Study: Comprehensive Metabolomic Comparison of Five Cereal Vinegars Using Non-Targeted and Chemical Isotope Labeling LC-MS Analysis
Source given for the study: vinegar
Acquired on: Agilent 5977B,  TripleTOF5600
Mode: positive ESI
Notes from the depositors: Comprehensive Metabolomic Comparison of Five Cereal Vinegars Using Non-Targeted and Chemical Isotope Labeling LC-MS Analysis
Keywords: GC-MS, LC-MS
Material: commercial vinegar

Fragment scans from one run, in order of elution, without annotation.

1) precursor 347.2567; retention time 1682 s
n	m/z	intensity
1	55.0567	0.64
2	90.9084	0.55
3	98.9736	0.71
4	98.9911	0.29
5	112.8905	0.61
6	174.9619	0.57
7	201.0439	0.61
8	228.9192	0.43
9	245.8792	0.90
10	246.8616	0.68
11	276.2024	0.24
12	279.1018	0.72
13	303.3008	1.00
14	329.1377	0.26

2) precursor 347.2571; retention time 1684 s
n	m/z	intensity
1	74.0975	0.01
2	129.0691	0.02
3	154.0901	0.02
4	240.9111	0.07
5	246.8572	0.02
6	279.0898	0.12
7	329.2659	0.03
8	347.2592	1.00

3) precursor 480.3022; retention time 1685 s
n	m/z	intensity
1	90.0921	0.02
2	156.0805	0.02
3	223.0640	0.07
4	259.1187	0.13
5	260.1211	0.16
6	281.0399	0.03
7	281.0553	0.05
8	480.3017	1.00

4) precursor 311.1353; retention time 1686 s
n	m/z	intensity
1	73.0495	0.26
2	77.0358	0.11
3	98.9790	0.12
4	167.1001	0.11
5	191.0024	0.52
6	207.0323	0.80
7	209.1157	0.28
8	221.0855	1.00
9	247.2066	0.11
10	248.9827	0.11
11	257.1989	0.14
12	264.9409	0.20
13	265.1442	0.18
14	275.1995	0.29

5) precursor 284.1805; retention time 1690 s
n	m/z	intensity
1	77.0391	0.19
2	105.0346	0.41
3	149.0592	1.00
4	213.8705	0.04

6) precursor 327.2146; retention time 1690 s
n	m/z	intensity
1	77.0394	0.10
2	80.9753	0.17
3	98.9835	1.00
4	151.0511	0.12
5	152.0607	0.35
6	153.0692	0.06
7	168.0558	0.15
8	174.9925	0.12
9	184.8618	0.07
10	215.0211	0.11
11	215.0286	0.14
12	233.0499	0.06
13	251.0351	0.11
14	251.0521	0.04

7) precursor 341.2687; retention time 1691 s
n	m/z	intensity
1	65.0416	0.19
2	91.0567	0.15
3	151.0594	0.27
4	152.0611	1.00
5	165.0732	0.61
6	168.0572	0.33
7	175.0215	0.33
8	181.0667	0.19
9	182.0714	0.13
10	210.9969	0.28
11	229.0318	0.24
12	229.0391	0.30
13	258.9451	0.20
14	265.0606	0.18

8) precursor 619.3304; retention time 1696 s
n	m/z	intensity
1	258.1505	1.00
2	601.3091	0.20
3	619.3391	0.75

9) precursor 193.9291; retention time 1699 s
n	m/z	intensity
1	51.0253	0.05
2	58.0680	0.10
3	77.0399	0.29
4	79.0561	0.06
5	91.0552	0.04
6	107.0495	0.82
7	134.8921	0.08
8	135.0431	1.00

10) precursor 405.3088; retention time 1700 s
n	m/z	intensity
1	81.0693	0.14
2	114.0907	0.77
3	127.0703	0.72
4	131.0810	0.18
5	135.1187	0.56
6	151.0777	0.59
7	175.1084	0.85
8	179.1078	0.21
9	218.0453	0.24
10	244.8291	1.00
11	275.1889	0.53

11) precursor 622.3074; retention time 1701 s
n	m/z	intensity
1	149.0905	0.04
2	340.1185	0.03
3	340.1359	0.03
4	432.1788	0.27
5	432.1924	0.12
6	622.3124	1.00

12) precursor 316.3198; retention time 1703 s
n	m/z	intensity
1	51.9408	0.06
2	70.0675	0.11
3	84.9605	0.09
4	99.0409	0.06
5	140.9185	0.20
6	149.0791	0.07
7	172.1115	0.17
8	202.8940	0.06
9	202.9975	0.08
10	214.9155	0.23
11	228.9052	0.09
12	242.1551	0.41
13	283.0341	0.20
14	316.3177	1.00

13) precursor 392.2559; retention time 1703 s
n	m/z	intensity
1	57.0731	0.05
2	149.0229	1.00
3	150.0266	0.50
4	207.1190	0.05
5	270.9901	0.04
6	308.1941	0.15
7	374.2422	0.14
8	392.2520	0.06

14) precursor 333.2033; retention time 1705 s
n	m/z	intensity
1	84.9607	0.06
2	98.9862	0.17
3	124.9539	0.03
4	127.8922	0.07
5	143.8650	0.15
6	143.8819	0.02
7	232.8273	0.07
8	333.2012	1.00

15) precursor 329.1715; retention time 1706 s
n	m/z	intensity
1	80.9739	0.18
2	98.9850	1.00
3	170.0473	0.04
4	174.9920	0.18
5	329.1739	0.20

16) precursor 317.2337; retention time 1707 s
n	m/z	intensity
1	81.0688	0.12
2	91.0543	0.04
3	109.1021	0.43
4	127.8839	0.23
5	155.1095	0.06
6	156.8839	0.23
7	167.0744	0.06
8	196.9438	0.26
9	199.1270	1.00
10	199.1444	0.26
11	230.8863	0.31
12	234.8784	0.14

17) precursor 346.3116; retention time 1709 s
n	m/z	intensity
1	57.0719	0.04
2	80.9759	0.04
3	98.9854	0.14
4	114.0722	0.08
5	176.9931	0.02
6	254.8974	0.03
7	284.2998	0.22
8	286.2188	0.02
9	302.3033	0.10
10	310.2645	0.06
11	310.2898	0.41
12	328.0579	0.09
13	346.3115	1.00

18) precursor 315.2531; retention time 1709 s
n	m/z	intensity
1	81.0723	0.18
2	82.9827	0.09
3	177.1445	0.51
4	190.8378	0.40
5	243.2114	0.75
6	279.2178	0.48
7	279.2402	0.32
8	282.0595	1.00

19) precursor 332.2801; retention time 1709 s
n	m/z	intensity
1	79.0522	0.17
2	91.0565	0.40
3	98.9871	0.51
4	107.0849	0.19
5	109.1053	0.15
6	127.8851	0.16
7	135.1246	0.22
8	140.9156	0.22
9	210.8970	0.20
10	214.9196	0.34
11	230.8854	0.29
12	230.9032	0.29
13	279.2329	0.86
14	314.0413	1.00

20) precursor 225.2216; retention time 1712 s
n	m/z	intensity
1	56.9659	0.05
2	105.0312	0.17
3	118.9980	0.07
4	142.9270	0.07
5	164.9669	0.08
6	166.9860	0.16
7	178.9860	0.05
8	180.9492	0.05
9	192.9968	1.00
10	209.0301	0.97
11	211.0032	0.24

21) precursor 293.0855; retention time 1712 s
n	m/z	intensity
1	91.0529	1.00
2	110.9697	0.05
3	149.0181	0.68

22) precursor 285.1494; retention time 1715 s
n	m/z	intensity
1	55.9342	0.09
2	71.0910	0.21
3	72.9358	0.10
4	91.0503	0.35
5	121.0247	0.13
6	123.0388	0.41
7	137.0909	0.43
8	149.0617	0.15
9	163.0338	0.62
10	167.9436	0.47
11	174.8701	0.48
12	199.1191	0.17
13	202.8626	1.00
14	215.8924	0.72

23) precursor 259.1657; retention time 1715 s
n	m/z	intensity
1	55.0579	0.17
2	55.9377	0.26
3	71.9305	0.06
4	84.9579	0.14
5	127.8542	0.17
6	128.0497	0.52
7	132.9717	0.26
8	133.0987	0.09
9	136.9424	0.09
10	139.8661	0.88
11	143.8544	0.14
12	171.8521	1.00
13	189.8698	0.10
14	199.8540	0.21

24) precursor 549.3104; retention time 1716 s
n	m/z	intensity
1	57.0719	0.03
2	133.0610	0.10
3	133.0681	0.03
4	151.0734	0.11
5	189.1311	0.18
6	207.1370	0.05
7	279.1914	0.02
8	531.3077	0.13
9	549.3127	1.00

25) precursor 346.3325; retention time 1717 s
n	m/z	intensity
1	88.0774	0.06
2	98.9820	0.06
3	98.9896	0.09
4	102.0885	0.04
5	284.2879	1.00
6	314.0249	0.11

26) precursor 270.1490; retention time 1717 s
n	m/z	intensity
1	55.0595	0.34
2	79.0527	0.15
3	85.0100	0.10
4	89.0603	0.05
5	98.9744	0.23
6	131.0091	0.13
7	152.0515	0.14
8	167.0616	0.15
9	180.0600	0.30
10	182.9766	0.38
11	205.0387	1.00

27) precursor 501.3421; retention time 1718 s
n	m/z	intensity
1	57.0411	0.15
2	57.0733	0.22
3	59.0525	0.28
4	105.0675	0.20
5	131.0700	0.34
6	133.0629	1.00
7	149.0770	0.33
8	149.0863	0.16
9	151.0754	0.86
10	163.1068	0.19
11	189.1286	0.57
12	207.1350	0.55
13	279.1903	0.69
14	445.2857	0.68

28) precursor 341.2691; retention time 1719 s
n	m/z	intensity
1	67.0578	0.20
2	77.0419	0.22
3	91.0544	0.54
4	152.0629	1.00
5	165.0657	0.40
6	166.0736	0.16
7	167.0918	0.32
8	168.0527	0.16
9	215.0276	0.50
10	228.0893	0.19

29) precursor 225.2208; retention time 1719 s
n	m/z	intensity
1	81.0724	0.04
2	105.0369	0.09
3	120.9968	0.07
4	135.0145	0.05
5	162.9536	0.13
6	164.9663	0.10
7	167.0726	0.09
8	182.0787	0.06
9	191.0179	0.06
10	191.9980	0.11
11	192.9966	0.73
12	209.0281	1.00
13	209.0482	0.07

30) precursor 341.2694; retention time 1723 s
n	m/z	intensity
1	77.0402	0.16
2	91.0558	0.21
3	152.0624	1.00
4	153.0730	0.16
5	165.0681	0.66
6	181.0675	0.27
7	182.0713	0.25
8	226.0731	0.16
9	227.0795	0.23
10	228.0943	0.24
11	229.0375	0.56
12	247.0483	0.23
13	251.0504	0.30
14	265.0636	0.19

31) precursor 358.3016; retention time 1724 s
n	m/z	intensity
1	57.0719	0.05
2	115.0331	0.08
3	152.0580	0.22
4	215.0249	0.10
5	227.0925	0.06
6	253.9642	0.04
7	273.1152	0.07
8	341.0917	1.00

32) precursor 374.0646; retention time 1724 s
n	m/z	intensity
1	73.0488	0.55
2	74.0504	0.20
3	225.9356	0.21
4	251.9646	0.38
5	251.9842	0.19
6	253.9666	0.85
7	268.0010	0.76
8	268.9955	1.00
9	269.9916	0.59
10	270.0049	0.61
11	282.0568	0.29
12	284.0484	0.29
13	358.0591	0.68
14	358.0726	0.87

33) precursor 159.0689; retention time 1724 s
n	m/z	intensity
1	55.9366	0.53
2	56.9437	0.07
3	57.9382	0.06
4	71.9299	0.23
5	72.9369	1.00
6	76.9285	0.04
7	89.9360	0.04
8	98.9568	0.06
9	116.0492	0.04
10	117.9350	0.06

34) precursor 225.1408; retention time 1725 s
n	m/z	intensity
1	88.9518	0.04
2	97.9352	0.08
3	105.0374	0.14
4	162.9494	0.05
5	164.9630	0.16
6	179.1069	0.06
7	191.0024	0.06
8	191.0238	0.06
9	192.0140	0.06
10	192.9963	0.91
11	209.0296	1.00

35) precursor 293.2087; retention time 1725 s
n	m/z	intensity
1	65.0410	0.21
2	81.0693	0.08
3	91.0575	1.00
4	111.0418	0.18
5	140.9255	0.21
6	149.0233	0.85
7	195.1025	0.49
8	293.2045	0.22

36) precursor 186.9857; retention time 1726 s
n	m/z	intensity
1	55.9361	0.84
2	56.9441	1.00
3	59.9326	0.27
4	65.0401	0.18
5	72.9369	0.50
6	84.9598	0.18
7	97.9725	0.22
8	100.9353	0.30
9	100.9620	0.32
10	116.9488	0.16
11	128.9514	0.11
12	154.0639	0.18
13	158.0916	0.12
14	170.0961	0.19

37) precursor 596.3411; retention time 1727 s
n	m/z	intensity
1	121.0991	0.09
2	151.1106	0.09
3	161.1313	0.09
4	163.1064	0.12
5	197.0527	0.08
6	201.1642	0.11
7	219.1610	0.06
8	219.1718	0.22
9	293.2032	0.29
10	356.0652	0.05
11	365.2505	0.48
12	365.2733	1.00

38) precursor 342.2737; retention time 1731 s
n	m/z	intensity
1	67.0578	0.10
2	127.0069	0.51
3	153.0638	0.65
4	166.0677	0.25
5	167.0735	0.33
6	205.0880	0.09
7	301.0657	1.00

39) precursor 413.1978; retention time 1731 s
n	m/z	intensity
1	189.0178	0.23
2	256.8024	0.10
3	301.1468	1.00
4	349.1380	0.08
5	351.1589	0.50
6	369.1852	0.16

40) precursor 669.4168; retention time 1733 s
n	m/z	intensity
1	147.0631	0.05
2	341.0211	0.05
3	343.0249	0.04
4	353.2003	0.03
5	355.0767	0.04
6	430.0800	0.01
7	430.1020	0.03
8	431.0814	0.10
9	669.4200	1.00

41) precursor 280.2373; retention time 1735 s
n	m/z	intensity
1	65.0414	0.06
2	121.0285	0.09
3	122.0316	0.08
4	149.0232	0.98
5	150.0270	1.00
6	156.8929	0.04
7	201.0446	0.13
8	202.0491	0.16

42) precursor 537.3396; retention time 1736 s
n	m/z	intensity
1	147.0681	0.33
2	148.0664	0.15
3	207.0343	0.16
4	259.1116	0.23
5	265.0223	0.14
6	281.0563	0.69
7	282.0559	0.73
8	326.9751	0.16
9	327.9673	0.29
10	341.0217	0.27
11	415.0401	0.16
12	416.0453	0.24
13	504.0966	0.39
14	537.3395	1.00

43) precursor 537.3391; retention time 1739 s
n	m/z	intensity
1	147.0664	0.02
2	171.0637	0.04
3	207.0320	0.03
4	259.1111	0.18
5	265.0165	0.03
6	281.0527	0.16
7	282.0522	0.15
8	301.1585	0.04
9	326.9628	0.04
10	327.9750	0.03
11	342.0168	0.04
12	416.0421	0.08
13	504.1097	0.03
14	537.3372	1.00

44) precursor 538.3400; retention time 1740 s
n	m/z	intensity
1	147.0640	0.15
2	207.0292	0.06
3	221.0880	0.06
4	259.1166	0.06
5	260.1111	0.07
6	265.0155	0.07
7	281.0517	0.43
8	282.0536	0.20
9	283.0493	0.50
10	328.9638	0.19
11	417.0367	0.25
12	505.1025	0.18
13	521.1393	0.08
14	538.3453	1.00

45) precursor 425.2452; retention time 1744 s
n	m/z	intensity
1	71.0886	0.07
2	142.0770	0.04
3	249.0637	0.23
4	253.1023	0.25
5	281.1271	0.05
6	319.1418	0.43
7	323.1706	0.16
8	323.1844	0.24
9	355.1714	0.24
10	365.1714	0.06
11	389.2125	0.03
12	407.2509	0.16
13	425.2393	1.00

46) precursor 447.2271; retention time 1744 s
n	m/z	intensity
1	73.0477	0.01
2	85.0994	0.03
3	149.0190	0.12
4	341.0113	0.05
5	343.0201	0.12
6	447.2225	1.00

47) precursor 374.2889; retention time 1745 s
n	m/z	intensity
1	73.0490	0.47
2	74.0510	0.15
3	150.0604	0.15
4	167.1366	0.24
5	251.9676	0.15
6	251.9811	0.30
7	252.9655	0.41
8	253.9621	0.38
9	267.0225	0.23
10	268.0038	0.60
11	268.0208	0.26
12	268.9996	0.69
13	269.9996	1.00
14	358.0717	0.84

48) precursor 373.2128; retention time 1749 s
n	m/z	intensity
1	73.0473	0.31
2	75.0433	0.07
3	149.0418	0.08
4	250.9715	0.12
5	250.9874	0.19
6	251.9635	0.15
7	252.9625	0.43
8	266.9977	0.22
9	268.0027	0.11
10	268.9981	1.00
11	281.0574	0.06
12	283.0501	0.14
13	357.0614	0.52
14	373.2117	0.08

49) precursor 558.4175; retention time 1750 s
n	m/z	intensity
1	89.0630	0.19
2	133.0836	0.13
3	177.1066	0.07
4	541.3690	0.39
5	541.3981	1.00

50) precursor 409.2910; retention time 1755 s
n	m/z	intensity
1	110.9778	1.00

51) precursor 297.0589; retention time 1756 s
n	m/z	intensity
1	59.9957	0.05
2	73.0498	0.12
3	88.0228	0.19
4	116.0535	0.04
5	148.0217	0.16
6	178.9984	0.10
7	190.9970	0.35
8	202.9985	0.09
9	205.0140	0.10
10	205.0231	0.13
11	207.0335	0.28
12	248.9881	0.95
13	265.0169	0.73
14	281.0468	1.00

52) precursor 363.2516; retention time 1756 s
n	m/z	intensity
1	113.0330	0.05
2	217.0536	0.19
3	235.0636	0.04
4	251.0484	0.47
5	261.0572	0.41
6	345.3004	0.05
7	363.2464	1.00

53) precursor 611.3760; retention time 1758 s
n	m/z	intensity
1	73.0498	0.03
2	147.0639	0.03
3	221.0871	0.04
4	222.0865	0.05
5	266.9995	0.10
6	267.9985	0.06
7	281.0504	0.06
8	282.0500	0.06
9	355.0676	0.18
10	356.0662	0.25
11	384.9471	0.03
12	401.9868	0.08
13	578.1373	0.02
14	611.3779	1.00

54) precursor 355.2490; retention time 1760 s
n	m/z	intensity
1	73.0495	0.35
2	91.0552	0.06
3	152.0627	0.12
4	165.0710	0.15
5	166.0799	0.09
6	168.8650	0.07
7	182.0691	0.07
8	183.8622	0.06
9	200.8532	0.10
10	222.9390	0.10
11	241.0983	0.09
12	250.9648	0.58
13	254.8654	0.17
14	266.9949	1.00

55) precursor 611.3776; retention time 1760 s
n	m/z	intensity
1	73.0486	0.02
2	221.0835	0.06
3	222.0803	0.05
4	266.9981	0.09
5	267.9989	0.08
6	281.0512	0.06
7	282.0517	0.05
8	326.9662	0.02
9	327.9650	0.05
10	355.0692	0.16
11	356.0727	0.26
12	400.9874	0.03
13	401.9828	0.09
14	611.3743	1.00

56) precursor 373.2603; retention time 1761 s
n	m/z	intensity
1	73.0487	0.29
2	74.0552	0.06
3	207.0298	0.10
4	208.9878	0.06
5	224.9322	0.12
6	250.9692	0.14
7	250.9844	0.12
8	252.9663	0.44
9	267.0048	0.39
10	267.9965	0.22
11	268.9968	1.00
12	281.0496	0.08
13	283.0439	0.23
14	357.0651	0.56

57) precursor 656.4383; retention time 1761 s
n	m/z	intensity
1	73.0703	0.25
2	147.1083	1.00
3	149.0757	0.54
4	247.1988	0.70
5	279.1349	0.74
6	656.4310	0.76

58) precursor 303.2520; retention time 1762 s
n	m/z	intensity
1	70.0636	0.42
2	81.0755	0.45
3	105.0701	0.34
4	156.8889	0.84
5	220.8604	1.00

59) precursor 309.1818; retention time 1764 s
n	m/z	intensity
1	59.0530	0.17
2	67.0601	0.09
3	81.0355	0.13
4	103.0532	0.13
5	123.0475	0.20
6	151.0739	0.21
7	156.8889	0.09
8	165.0965	0.18
9	193.1209	1.00
10	221.8513	0.08
11	235.1033	0.09
12	263.1514	0.11
13	291.2037	0.17
14	291.2150	0.17

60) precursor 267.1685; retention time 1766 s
n	m/z	intensity
1	56.9668	0.11
2	57.0724	0.09
3	77.0394	0.18
4	80.9771	0.22
5	98.9855	1.00
6	99.0487	0.11
7	105.0330	0.40
8	149.0594	0.38
9	156.8893	0.66
10	161.0168	0.08
11	162.9314	0.06
12	181.9721	0.06
13	184.8849	0.44
14	250.9640	0.30
